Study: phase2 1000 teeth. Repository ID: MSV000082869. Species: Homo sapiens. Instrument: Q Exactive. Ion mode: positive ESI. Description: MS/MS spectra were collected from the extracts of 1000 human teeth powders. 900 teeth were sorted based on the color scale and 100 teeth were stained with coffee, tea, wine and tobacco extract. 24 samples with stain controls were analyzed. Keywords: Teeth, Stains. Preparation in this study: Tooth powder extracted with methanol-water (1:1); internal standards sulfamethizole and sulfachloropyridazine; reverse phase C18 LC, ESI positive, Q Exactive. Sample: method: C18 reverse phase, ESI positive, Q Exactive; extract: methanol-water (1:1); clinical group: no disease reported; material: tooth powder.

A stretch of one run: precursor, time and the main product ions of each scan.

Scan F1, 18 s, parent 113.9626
79.0539 (2) 86.0594 (11) 90.9470 (100) 91.0565 (4) 96.0800 (3) 108.9574 (33) 113.9627 (30)

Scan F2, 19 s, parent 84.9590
84.9591 (100) 85.0279 (14) 85.0391 (12) 85.0469 (5) 85.0754 (32)

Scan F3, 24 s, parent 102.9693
84.9591 (100) 85.0471 (3) 102.9695 (35)

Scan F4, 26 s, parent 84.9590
84.9591 (100) 85.0278 (14) 85.0391 (15) 85.0466 (10) 85.0754 (21)

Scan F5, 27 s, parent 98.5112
77.9983 (6) 87.0034 (100) 90.9470 (18) 96.0085 (9)

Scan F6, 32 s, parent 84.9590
84.9591 (100) 85.0278 (13) 85.0390 (17) 85.0464 (9) 85.0642 (5) 85.0755 (19)

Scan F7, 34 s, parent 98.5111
77.9984 (5) 87.0034 (100) 90.9470 (16) 96.0085 (12)

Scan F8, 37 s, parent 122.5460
79.0174 (100) 88.0225 (50) 95.0483 (5) 97.0277 (2) 105.0691 (3)

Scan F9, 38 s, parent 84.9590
84.9591 (100) 85.0279 (33) 85.0390 (37) 85.0468 (25) 85.0643 (9) 85.0754 (39)

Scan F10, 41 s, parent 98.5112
77.9983 (6) 81.0692 (2) 87.0034 (100) 90.9470 (15) 96.0086 (9)

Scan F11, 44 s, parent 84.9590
84.9591 (100) 85.0279 (11) 85.0390 (14) 85.0463 (11) 85.0642 (3) 85.0754 (16) 85.0836 (2)

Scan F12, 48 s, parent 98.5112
77.9981 (2) 81.0328 (2) 87.0034 (100) 90.9470 (18) 96.0085 (12)

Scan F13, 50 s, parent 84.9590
84.9591 (100) 85.0278 (13) 85.0392 (13) 85.0469 (14) 85.0642 (4) 85.0755 (15)

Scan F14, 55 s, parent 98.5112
77.9983 (5) 81.0328 (3) 87.0034 (100) 90.9470 (20) 96.0086 (18)

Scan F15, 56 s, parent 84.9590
76.9617 (1) 78.1073 (1) 84.9591 (100)

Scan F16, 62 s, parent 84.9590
84.9591 (100) 85.0280 (16) 85.0391 (12) 85.0466 (10) 85.0643 (2) 85.0754 (10)

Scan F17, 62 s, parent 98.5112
77.9983 (8) 81.0693 (4) 87.0034 (100) 90.9470 (12) 96.0082 (10)

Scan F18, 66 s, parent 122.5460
79.0174 (100) 88.0225 (49) 95.0484 (3) 97.0275 (2)

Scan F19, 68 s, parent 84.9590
84.9591 (100) 85.0279 (15) 85.0389 (12) 85.0465 (10) 85.0642 (3) 85.0755 (11)

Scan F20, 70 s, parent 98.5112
77.9983 (5) 81.0332 (2) 87.0034 (100) 90.9471 (12) 96.0082 (8)

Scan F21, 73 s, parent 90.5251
79.0174 (100) 80.8764 (5) 88.0038 (7) 88.0224 (55)

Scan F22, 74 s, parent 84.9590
79.8880 (1) 84.9591 (100)

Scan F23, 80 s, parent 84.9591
84.9592 (100) 85.0278 (14) 85.0391 (10) 85.0467 (10) 85.0643 (4) 85.0755 (9) 85.0834 (1)

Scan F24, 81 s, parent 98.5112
77.9982 (10) 81.0441 (2) 87.0034 (100) 90.9469 (19) 96.0085 (11)

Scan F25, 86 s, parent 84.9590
79.0660 (1) 84.9591 (100)

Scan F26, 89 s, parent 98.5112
77.9981 (3) 87.0034 (100) 90.9470 (18) 96.0087 (7)

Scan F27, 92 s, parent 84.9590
84.9592 (100) 85.0278 (18) 85.0391 (14) 85.0471 (10) 85.0640 (2) 85.0755 (14)

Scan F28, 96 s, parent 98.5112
77.9985 (3) 79.0537 (2) 81.0332 (3) 81.0696 (3) 86.0955 (2) 87.0034 (100) 90.9469 (23) 96.0086 (10)

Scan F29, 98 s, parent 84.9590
84.9592 (100) 85.0279 (17) 85.0391 (15) 85.0471 (8) 85.0644 (2) 85.0755 (16)

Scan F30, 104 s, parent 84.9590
84.9591 (100) 85.0279 (14) 85.0389 (16) 85.0471 (9) 85.0641 (3) 85.0755 (12) 85.0836 (3)

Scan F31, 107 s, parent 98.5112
77.9985 (3) 81.0443 (4) 81.0692 (3) 87.0034 (100) 90.9469 (20) 96.0086 (12)

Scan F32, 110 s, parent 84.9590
80.8911 (2) 84.9591 (100)

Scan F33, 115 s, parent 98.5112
81.0330 (3) 81.0690 (4) 87.0034 (100) 90.9417 (3) 90.9471 (13) 96.0087 (5)

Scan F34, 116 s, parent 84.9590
84.9591 (100) 85.0280 (17) 85.0390 (17) 85.0473 (8) 85.0643 (3) 85.0755 (10)

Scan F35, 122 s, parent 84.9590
84.9592 (100) 85.0278 (18) 85.0392 (22) 85.0472 (10) 85.0644 (4) 85.0754 (22)

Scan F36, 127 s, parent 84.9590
84.9591 (100) 85.0281 (18) 85.0390 (21) 85.0469 (4) 85.0644 (4) 85.0755 (20) 85.0832 (3)

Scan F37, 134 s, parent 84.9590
84.9591 (100) 85.0279 (18) 85.0392 (17) 85.0470 (10) 85.0754 (13) 85.0833 (2)

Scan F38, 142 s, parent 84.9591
84.9591 (100) 85.0278 (14) 85.0391 (20) 85.0472 (14) 85.0642 (4) 85.0756 (18) 85.0834 (3)

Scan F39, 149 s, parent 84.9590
84.9591 (100) 85.0280 (12) 85.0391 (15) 85.0472 (15) 85.0754 (19) 85.0835 (3)

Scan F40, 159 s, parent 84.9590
84.9591 (100) 85.0278 (16) 85.0390 (32) 85.0468 (6) 85.0755 (19)

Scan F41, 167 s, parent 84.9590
84.9591 (100) 85.0280 (17) 85.0393 (25) 85.0467 (8) 85.0644 (4) 85.0755 (22)

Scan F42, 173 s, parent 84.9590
79.0916 (3) 84.9591 (100)

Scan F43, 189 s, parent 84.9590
84.9591 (100) 85.0279 (10) 85.0391 (30) 85.0470 (6) 85.0755 (25) 85.0835 (8)

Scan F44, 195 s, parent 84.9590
84.9592 (100) 85.0277 (16) 85.0392 (30) 85.0643 (5) 85.0755 (24) 85.0836 (8)

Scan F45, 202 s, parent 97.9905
81.0160 (52) 81.0444 (50) 87.0032 (100) 90.9471 (69)

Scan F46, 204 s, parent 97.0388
80.0126 (17) 97.0389 (100)

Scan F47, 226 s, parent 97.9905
87.0033 (100)

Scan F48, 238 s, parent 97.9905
81.0442 (100)

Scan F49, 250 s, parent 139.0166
80.9473 (49) 93.0689 (27) 97.0640 (55) 97.9906 (86) 98.0594 (26) 108.0356 (21) 111.0542 (100) 111.0908 (88) 112.0381 (38) 113.9628 (85) 116.0009 (97) 122.0584 (22) 131.9733 (48)

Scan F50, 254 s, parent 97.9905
79.0487 (48) 81.0443 (100) 87.0033 (80)

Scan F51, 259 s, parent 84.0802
83.3328 (1) 84.0438 (100) 84.0801 (25)

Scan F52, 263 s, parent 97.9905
81.0443 (100)

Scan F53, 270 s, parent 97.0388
76.0788 (1) 80.0126 (19) 97.0389 (100)

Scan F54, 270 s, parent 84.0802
82.0854 (4) 84.0802 (100)

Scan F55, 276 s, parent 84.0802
84.0439 (100) 84.0803 (26)

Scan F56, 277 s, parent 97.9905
76.0569 (69) 81.0160 (71) 81.0444 (82) 87.0035 (100)

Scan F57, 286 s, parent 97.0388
80.0126 (25) 97.0389 (100)

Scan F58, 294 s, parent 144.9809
81.0137 (12) 90.0189 (11) 100.0749 (2) 100.1116 (6) 103.9546 (10) 121.9652 (100) 122.0182 (2) 144.9808 (9)

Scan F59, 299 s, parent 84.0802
82.8735 (2) 83.6597 (2) 84.0439 (100) 84.0803 (44)

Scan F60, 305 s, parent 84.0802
84.0439 (100) 84.0802 (50)
